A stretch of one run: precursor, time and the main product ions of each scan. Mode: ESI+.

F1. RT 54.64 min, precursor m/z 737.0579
74.0301	376
102.1190	779
384.7121	205
385.6610	246
400.8070	251
469.8361	757
511.8411	511
526.8990	397
553.9200	999
659.9630	447

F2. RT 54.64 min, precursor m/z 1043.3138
384.6730	430
398.7570	133
399.7991	180
426.6590	363
439.0750	171
441.7770	205
468.8260	466
510.9490	304
551.9520	140
552.9780	999

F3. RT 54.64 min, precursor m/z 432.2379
74.0410	162
88.0480	168
90.9420	99
99.0380	110
119.0710	999
133.0251	64
135.0441	278
345.9930	67
361.9160	192
369.0650	64

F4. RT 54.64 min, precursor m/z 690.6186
71.0110	103
134.8870	94
184.0611	103
233.2430	216
259.1781	126
369.3350	999
507.1390	88
548.8760	124
581.0480	137
584.8070	109

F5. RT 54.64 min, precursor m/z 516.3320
85.0880	165
88.0121	488
119.0941	310
120.1421	190
149.0630	169
220.9890	287
224.9801	999
239.1011	688
295.0760	188
416.2321	213

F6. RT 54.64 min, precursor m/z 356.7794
54.9230	60
73.0271	21
99.0191	999
224.9981	36
269.0230	189
287.9830	22

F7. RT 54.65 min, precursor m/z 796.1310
102.0831	999
184.0600	75
468.7570	76
510.7940	68
525.8250	60
552.9620	143
553.3301	41
553.9730	31
557.7640	30
584.9640	105

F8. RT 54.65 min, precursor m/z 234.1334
44.9281	190
56.9891	124
82.9950	200
101.0011	231
111.0230	492
146.9981	150
155.0500	660
173.0080	794
206.0240	162
217.1260	999

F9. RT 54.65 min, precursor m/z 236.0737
42.9660	113
56.9711	999
57.9771	271
94.9520	338
102.1141	252
104.0550	124
141.0260	481
179.0260	369
180.0741	615
219.0440	868

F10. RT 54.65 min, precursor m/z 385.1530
73.0511	273
148.9910	269
221.0151	244
222.9691	290
225.0570	668
226.0310	260
227.0430	999
241.0860	494
298.9540	203
358.7451	820

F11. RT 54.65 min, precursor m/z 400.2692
56.9650	209
88.0771	999
101.0380	114
111.0510	149
147.0710	153
165.0820	104
249.1961	236
267.1620	378
277.1130	211
295.2720	118

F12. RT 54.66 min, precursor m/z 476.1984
88.0731	999
142.0420	866
221.9550	529
226.0670	509
227.0651	904
238.9930	577
296.9970	543
298.0970	613
299.9970	565
372.1750	952

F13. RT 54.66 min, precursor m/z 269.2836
54.9220	185
56.9681	105
69.0050	83
81.0121	49
83.1060	69
95.0110	53
97.0611	51
99.0260	999
125.0660	37
213.0830	46

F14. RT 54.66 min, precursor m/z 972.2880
356.8400	705
384.6820	999
400.4040	300
426.8190	275
438.8380	285
514.9400	300
567.9690	436
657.6560	277
747.7930	428
788.7001	271

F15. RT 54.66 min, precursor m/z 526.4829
88.0230	200
100.0790	999
102.1190	599
133.1031	387
257.2291	283
327.2470	222
371.7251	177
372.6851	237
375.7271	292
400.7250	936

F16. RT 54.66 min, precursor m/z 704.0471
183.9401	362
384.7391	466
427.0140	256
468.9270	999
510.8070	420
525.8931	491
539.0510	381
553.0160	759
576.8010	246
620.8651	543

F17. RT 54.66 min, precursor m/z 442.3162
59.0391	242
60.0261	202
73.9391	79
87.9930	999
99.0471	370
100.0520	107
117.0891	49
184.1441	78
353.1131	137
382.1440	48

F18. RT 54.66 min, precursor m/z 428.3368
57.0171	86
71.0000	197
74.0860	85
121.1050	116
139.0981	268
140.0901	157
185.0770	241
186.1280	178
203.1160	999
204.1190	589

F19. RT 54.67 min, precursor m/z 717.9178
384.7500	469
386.9780	498
428.7820	820
470.7891	792
495.7720	438
512.8530	999
523.7480	625
552.9860	372
580.8710	508
607.9011	589

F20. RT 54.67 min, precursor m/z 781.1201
88.0830	999
147.0880	127
184.0030	225
425.7520	133
467.8220	131
510.0530	165
524.9000	215
551.9980	430
556.7770	156
583.8630	246

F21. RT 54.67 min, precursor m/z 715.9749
356.9230	293
384.6570	374
426.8670	999
468.9190	772
483.7910	258
510.9171	815
514.6750	245
542.9330	263
578.9620	381
606.0110	619

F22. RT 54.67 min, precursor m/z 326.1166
56.9391	70
59.0000	223
70.9570	53
88.0320	42
88.9220	36
164.9600	33
174.9440	35
183.1041	62
241.9320	999
284.0080	91

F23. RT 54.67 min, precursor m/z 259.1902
54.9060	553
57.0381	566
68.9341	790
71.0680	558
101.0580	999
111.0321	452
123.0431	864
129.0331	545
135.1190	533
161.0590	504

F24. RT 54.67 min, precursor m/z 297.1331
56.9621	275
69.0281	153
70.9910	152
72.9660	213
81.0410	156
91.0940	244
225.0320	369
225.9990	168
227.0170	999
282.9160	159

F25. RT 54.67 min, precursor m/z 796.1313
102.0770	999
103.0221	104
184.1200	55
447.1750	49
468.7910	46
513.0211	48
526.9501	47
554.6951	61
555.2050	101
739.2990	53

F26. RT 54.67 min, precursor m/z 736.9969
74.0320	294
384.7621	417
441.7080	277
468.7851	590
483.7720	257
510.7341	343
511.1010	411
525.9540	534
553.0030	999
658.9720	514

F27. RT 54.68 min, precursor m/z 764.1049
88.1031	999
412.9961	75
426.8000	90
441.6941	100
524.8571	107
539.0980	167
543.6640	86
578.7640	100
620.9050	594
621.2720	127

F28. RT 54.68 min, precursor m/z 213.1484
54.9060	335
56.9700	454
69.0731	999
78.9760	180
99.0090	475
107.0540	172
111.1390	169
126.0850	270
141.0461	222
156.9961	166

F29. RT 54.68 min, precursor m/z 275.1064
57.0011	287
95.0680	184
105.1110	999
107.1120	145
123.0650	179
147.0610	168
149.0830	165
197.0440	457
205.1911	159
257.0730	190

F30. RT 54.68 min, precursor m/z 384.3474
57.0010	82
58.9001	176
71.0390	24
88.1031	53
99.1041	27
117.0440	36
338.3611	95
356.7500	999
366.2550	25
367.3940	29

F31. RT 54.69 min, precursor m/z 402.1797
100.0540	809
149.9481	280
171.0750	375
221.0331	345
222.0440	417
224.9780	971
225.9500	999
239.9890	711
296.0270	592
296.3510	320

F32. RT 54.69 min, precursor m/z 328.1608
56.9791	93
72.9890	68
99.0061	224
153.9691	64
221.1111	609
225.1330	235
230.1400	69
239.0700	999
244.0230	81
251.9610	59

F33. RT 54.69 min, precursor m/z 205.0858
87.8700	240
114.9720	230
119.0110	445
124.0090	311
132.8460	478
146.1650	387
148.9091	281
150.0120	432
177.9120	999
188.1710	457

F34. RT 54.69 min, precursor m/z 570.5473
70.9970	59
81.0690	75
85.0100	100
95.0801	138
108.9951	70
133.0230	80
149.1490	58
225.1510	80
272.2820	169
570.5530	999

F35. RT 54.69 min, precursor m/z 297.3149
54.9421	999
56.9670	319
69.0161	280
72.9410	271
81.0670	546
91.0600	336
97.0361	222
224.9960	494
227.0110	975
283.0540	214

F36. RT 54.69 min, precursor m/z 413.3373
58.9480	421
71.0340	999
85.0740	616
110.9670	456
115.0660	334
128.9911	847
267.0771	405
295.1481	421
357.6851	532
358.1590	346

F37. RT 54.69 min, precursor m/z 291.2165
57.0450	999
59.0271	312
81.0521	102
98.9610	90
109.0270	82
121.1210	319
136.9781	85
179.0131	98
197.1640	137
273.3321	100

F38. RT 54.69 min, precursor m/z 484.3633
71.0280	145
73.9421	136
88.0431	646
88.9911	453
101.0780	999
123.1400	244
215.9160	218
356.7861	451
400.4750	166
428.9200	218

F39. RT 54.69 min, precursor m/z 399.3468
57.0190	198
59.9301	145
88.0700	999
100.9830	125
249.1560	176
267.1690	174
356.3981	129
356.7610	288
358.6941	315
372.7140	512

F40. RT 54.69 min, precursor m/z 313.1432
54.9310	791
55.9130	229
81.0591	563
81.9260	183
90.9931	346
121.0780	167
139.1561	314
203.0670	260
225.1730	217
226.0961	999

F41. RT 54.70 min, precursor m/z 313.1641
55.0101	33
57.0000	23
91.0851	999
99.0831	143
149.0621	496
225.0730	28

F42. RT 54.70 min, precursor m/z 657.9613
407.8510	356
428.1620	243
465.1471	241
467.8730	216
491.6640	200
506.7061	429
533.9560	999
534.6351	197
552.7891	181
616.0620	453

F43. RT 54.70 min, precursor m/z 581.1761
381.9510	483
396.4151	118
412.0840	317
423.7970	999
424.3580	136
465.8260	339
466.2301	255
507.9440	233
549.7880	220
550.1900	134

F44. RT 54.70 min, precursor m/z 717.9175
88.0360	999
184.1240	284
358.7290	315
427.8960	439
430.8880	285
472.8010	281
487.9090	304
514.8920	378
525.8900	658
568.0601	297

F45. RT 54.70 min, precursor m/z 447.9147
72.9650	363
91.0480	262
98.9010	999
208.9770	505
210.8641	352
344.0391	428
360.0361	504
360.8810	362
361.7990	528
362.1100	455

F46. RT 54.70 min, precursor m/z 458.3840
73.9781	242
75.0511	188
88.0860	999
102.0220	495
127.1340	522
152.8640	221
181.1570	232
202.8820	282
308.3411	431
314.9791	193

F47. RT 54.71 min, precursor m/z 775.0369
315.3490	478
425.7700	482
468.0081	416
482.8840	294
509.9410	999
513.7930	476
541.9221	330
577.8700	491
605.0230	383
714.9221	552

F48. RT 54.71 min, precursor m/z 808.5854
86.0660	43
146.9330	38
183.9861	999
625.5161	108
749.5760	53
808.5840	108

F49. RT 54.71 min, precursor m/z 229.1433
54.9770	205
57.0460	122
69.0340	294
83.0210	118
95.0190	87
100.0530	999
114.0730	167
150.9630	152
159.0450	97
211.0161	91

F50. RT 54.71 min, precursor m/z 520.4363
85.1040	33
88.1090	161
102.1061	999
104.0950	133
148.9780	34
183.9971	261
264.1511	42
299.9110	50
383.3050	53
502.4130	64

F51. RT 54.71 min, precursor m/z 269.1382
54.9580	278
55.9130	149
57.0020	616
71.0370	229
95.0571	231
99.1100	999
100.1210	344
158.1320	377
167.9510	195
252.1800	145

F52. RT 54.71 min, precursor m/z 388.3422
56.9350	136
71.0800	147
88.1050	86
101.0920	236
111.0090	638
129.0771	999
146.9800	477
226.0550	89
241.1331	96
355.0041	149

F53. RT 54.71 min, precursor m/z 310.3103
57.0640	400
58.9761	703
59.9190	148
68.9461	170
83.0920	147
100.9790	999
109.0881	137
111.1510	143
135.0750	129
275.1010	187

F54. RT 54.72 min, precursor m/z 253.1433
57.0100	909
68.9920	385
81.0000	403
95.1140	543
99.0270	919
123.0560	303
140.9670	783
179.0931	342
197.1670	999
229.0010	432

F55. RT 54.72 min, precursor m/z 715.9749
358.7100	446
428.7030	771
470.8590	540
485.8950	344
495.8440	430
498.8430	334
512.9500	999
523.7920	708
581.0110	338
607.9561	515

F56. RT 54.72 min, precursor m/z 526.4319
85.1180	98
88.9660	368
100.0870	999
102.1201	267
132.9390	286
177.1840	125
326.0580	135
327.1980	408
400.4630	175
453.3831	124

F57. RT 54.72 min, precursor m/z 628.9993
326.1850	128
354.7970	999
369.7340	331
370.2830	148
396.9280	352
411.8310	116
439.1001	301
453.7020	137
495.8801	159
547.0801	118

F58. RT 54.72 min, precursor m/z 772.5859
167.0380	136
184.0890	999
221.1020	473
225.0680	229
239.1120	351
295.0390	198
298.9110	143
313.0920	120
369.1431	158
507.9201	92

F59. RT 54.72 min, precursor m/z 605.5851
68.9620	402
71.0891	331
135.0750	272
299.2540	999
346.3200	774
415.7101	465
429.6821	292
521.9420	452
563.8840	268
570.5900	607

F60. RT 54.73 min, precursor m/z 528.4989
56.9610	56
60.0031	53
85.0510	100
85.9901	69
184.0641	999
258.0681	53
371.4271	41
411.1801	42
479.7740	49
511.4610	150

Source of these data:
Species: Homo sapiens
Mass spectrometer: Orbitrap Eclipse
Preparation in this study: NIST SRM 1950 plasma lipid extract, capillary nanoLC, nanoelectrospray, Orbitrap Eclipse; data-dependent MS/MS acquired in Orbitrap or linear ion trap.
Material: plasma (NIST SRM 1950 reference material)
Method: MS/MS in quadrupole linear ion trap
Title: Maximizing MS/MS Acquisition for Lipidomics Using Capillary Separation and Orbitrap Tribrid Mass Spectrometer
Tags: lipidomics, nanoLC, tribrid instrument
